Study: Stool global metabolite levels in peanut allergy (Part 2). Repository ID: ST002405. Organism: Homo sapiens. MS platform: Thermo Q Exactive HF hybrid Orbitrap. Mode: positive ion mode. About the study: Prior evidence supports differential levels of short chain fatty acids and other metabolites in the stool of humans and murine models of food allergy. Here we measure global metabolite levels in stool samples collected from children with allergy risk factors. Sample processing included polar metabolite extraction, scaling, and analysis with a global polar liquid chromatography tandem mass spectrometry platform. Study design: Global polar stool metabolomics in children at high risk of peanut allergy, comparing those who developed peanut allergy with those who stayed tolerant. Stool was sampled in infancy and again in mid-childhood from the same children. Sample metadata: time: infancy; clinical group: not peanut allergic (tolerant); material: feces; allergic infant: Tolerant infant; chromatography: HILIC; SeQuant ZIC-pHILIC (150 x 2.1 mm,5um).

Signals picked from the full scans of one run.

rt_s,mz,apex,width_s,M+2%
334,477.1896,2.3e5,26,-
334,143.0821,2.0e5,30,-
334,119.0609,1.7e5,24,-
334,603.3509,1.6e5,29,-
334,227.1229,1.5e5,23,-
334,226.1295,1.3e5,7,-
334,79.0424,1.3e5,7,-
334,199.1084,1.1e5,14,-
336,360.2298,5.5e5,30,-
336,150.0554,3.1e5,17,-
336,130.0654,3.0e5,16,-
336,477.1951,1.7e5,31,-
336,97.0767,1.6e5,19,-
336,466.1989,1.5e5,28,-
336,302.1773,1.4e5,47,-
336,180.1600,1.4e5,34,-
336,269.1372,1.3e5,12,-
336,280.1362,1.3e5,9,-
336,102.0921,1.3e5,9,-
336,146.0606,1.2e5,23,-
336,206.0272,1.1e5,15,-
336,154.0867,1.0e5,8,-
337,192.0660,3.3e5,25,-
337,371.1947,2.6e5,37,-
337,124.0254,2.2e5,11,-
337,124.0541,2.2e5,15,-
337,179.0917,2.2e5,26,-
337,152.1288,1.9e5,21,-
337,290.1696,1.7e5,47,-
337,133.0974,1.2e5,10,-
339,377.1441,7.2e5,23,-
339,144.1022,2.9e5,11,-
339,277.1126,2.9e5,30,-
339,321.1908,2.7e5,29,-
339,172.0721,2.6e5,17,-
339,138.0554,1.8e5,21,-
339,119.0610,1.6e5,5,-
339,331.1993,1.6e5,37,-
339,379.1344,1.5e5,33,-
339,302.1803,1.3e5,17,-
339,118.0656,1.3e5,18,-
339,183.1023,1.1e5,22,-
340,240.1027,5.2e5,22,-
340,160.0762,3.3e5,23,-
340,505.2924,2.4e5,31,-
340,216.1431,2.3e5,20,-
340,192.0694,2.2e5,35,-
340,180.1024,2.2e5,26,-
340,222.0995,2.1e5,6,-
340,432.2986,1.8e5,27,-
340,331.1959,1.8e5,32,-
340,188.1290,1.4e5,13,-
340,224.1102,1.3e5,15,-
340,378.1471,1.2e5,29,-
340,393.1724,1.2e5,34,-
340,115.0874,1.0e5,13,-
341,377.1472,5.4e5,25,-
341,215.1034,5.2e5,23,-
341,222.0795,5.1e5,18,-
341,240.1011,4.4e5,22,-
341,201.0739,3.7e5,17,-
341,224.0594,2.5e5,27,-
341,144.0661,2.0e5,39,-
341,86.0609,1.8e5,19,-
341,152.1287,1.7e5,8,-
341,131.0709,1.6e5,24,-
341,190.1440,1.5e5,30,-
341,277.0740,1.3e5,33,-
341,183.0773,1.2e5,13,-
341,149.1178,1.0e5,49,-
343,128.0711,8.4e5,53,-
343,188.0712,5.5e5,18,-
343,269.1596,2.7e5,27,-
343,150.0779,2.4e5,8,-
343,228.0641,2.2e5,15,-
343,321.1939,2.2e5,26,-
343,221.0965,2.1e5,32,-
343,228.0623,1.8e5,23,-
343,115.0870,1.6e5,15,-
343,209.1014,1.3e5,26,-
344,236.1122,3.0e5,5,-
344,103.0398,1.2e5,22,-
345,217.1188,4.5e5,21,-
345,203.1399,3.0e5,22,-
345,231.0790,2.3e5,29,-
345,221.0949,2.0e5,32,-
345,130.0658,1.4e5,8,-
345,90.0921,1.3e5,29,-
345,118.0658,1.3e5,11,-
347,279.1350,8.0e5,27,-
347,231.1335,7.3e5,27,-
347,196.1184,4.6e5,26,-
347,265.0924,3.1e5,26,-
347,269.1621,2.4e5,27,-
347,248.1491,2.0e5,23,-
347,250.1298,1.9e5,33,-
347,228.0845,1.5e5,26,-
347,213.0980,1.5e5,9,-
347,208.0641,1.4e5,7,-
347,182.0817,1.2e5,13,-
348,227.1020,3.8e5,40,-
348,281.1096,2.0e5,28,-
348,148.0974,1.5e5,12,-
348,166.0984,1.1e5,15,-
349,279.1330,6.6e5,34,-
349,227.1035,4.4e5,29,-
349,201.0741,3.1e5,8,-
349,203.1028,2.8e5,13,-
349,231.0810,2.5e5,30,-
349,152.1287,2.3e5,25,-
349,70.0660,1.9e5,19,-
349,250.1276,1.7e5,33,-
349,143.0823,1.5e5,12,-
349,209.1030,1.5e5,30,-
351,231.1348,7.5e5,34,-
351,144.1025,3.4e5,29,-
351,163.1334,3.2e5,33,-
351,234.0783,2.8e5,24,-
351,281.1125,2.4e5,30,-
351,166.0979,1.4e5,17,-
351,177.0954,1.3e5,15,-
351,229.1182,1.3e5,31,-
351,213.1063,1.2e5,19,-
351,100.0400,1.2e5,14,-
351,168.0602,1.1e5,8,-
351,115.0759,1.0e5,25,-
352,222.0801,6.5e5,25,-
352,168.0662,4.0e5,8,-
352,286.1749,1.4e5,36,-
352,211.1055,1.1e5,33,-
353,89.1080,1.5e5,33,-
353,256.0864,1.3e5,22,-
353,171.0851,1.2e5,21,-
355,191.1111,6.3e5,29,-
355,224.0923,4.1e5,23,-
355,120.0661,3.0e5,15,-
355,72.0816,2.5e5,12,-
355,290.1725,1.8e5,33,-
355,117.0664,1.6e5,22,-
355,332.1876,1.1e5,22,-
356,264.1452,5.6e5,17,-
356,234.0764,2.1e5,15,-
356,166.1081,2.0e5,24,-
356,134.0532,1.3e5,11,-
356,213.0869,1.0e5,12,-
358,204.0873,7.6e5,46,-
358,92.0714,4.5e5,16,-
358,208.0646,2.7e5,27,-
358,156.0636,2.0e5,14,-
358,196.1451,2.0e5,27,-
358,295.1136,1.6e5,27,-
358,138.0556,1.2e5,10,-
359,303.1718,4.4e5,42,-
359,435.2505,2.5e5,47,-
359,258.0939,1.5e5,18,-
359,258.0964,1.5e5,21,-
359,116.0934,1.3e5,15,-
359,213.1233,1.1e5,31,-
359,185.0928,1.1e5,29,-
359,381.2060,1.1e5,35,-
360,171.1498,2.3e5,34,-
360,160.0613,1.7e5,18,-
360,294.2527,1.4e5,35,-
360,217.1268,1.2e5,15,-
360,116.0941,1.0e5,20,-
362,222.0804,1.9e5,12,-
363,380.2022,4.4e5,41,-
363,435.2550,2.0e5,42,-
363,134.1092,1.5e5,17,-
364,303.1691,4.7e5,48,-
364,314.0903,2.4e5,26,-
364,213.0996,2.3e5,12,-
364,160.1334,1.7e5,25,-
364,245.1015,1.5e5,19,-
364,134.1100,1.2e5,18,-
364,100.0944,1.1e5,27,-
364,211.1066,1.1e5,23,-
366,264.1435,5.4e5,38,-
366,88.0223,3.0e5,16,-
366,295.1166,1.7e5,27,-
366,196.1450,1.4e5,16,-
366,267.0969,1.1e5,19,-
367,142.0868,5.2e5,30,-
367,226.1195,1.4e5,15,-
367,99.0559,1.4e5,8,-
367,226.1068,1.2e5,31,-
369,314.0934,2.4e5,23,-
369,189.0958,1.8e5,35,-
369,126.0666,1.8e5,13,-
369,133.0694,1.2e5,13,-
369,283.1057,1.1e5,10,-
370,424.1924,3.2e5,30,-
370,148.0432,2.2e5,16,-
370,234.0782,1.5e5,18,-
370,312.1535,1.5e5,36,-
370,229.0653,1.2e5,26,-
370,226.0695,1.2e5,11,-
371,380.1987,5.7e5,35,-
371,186.1130,4.1e5,20,-
371,126.0555,3.4e5,27,-
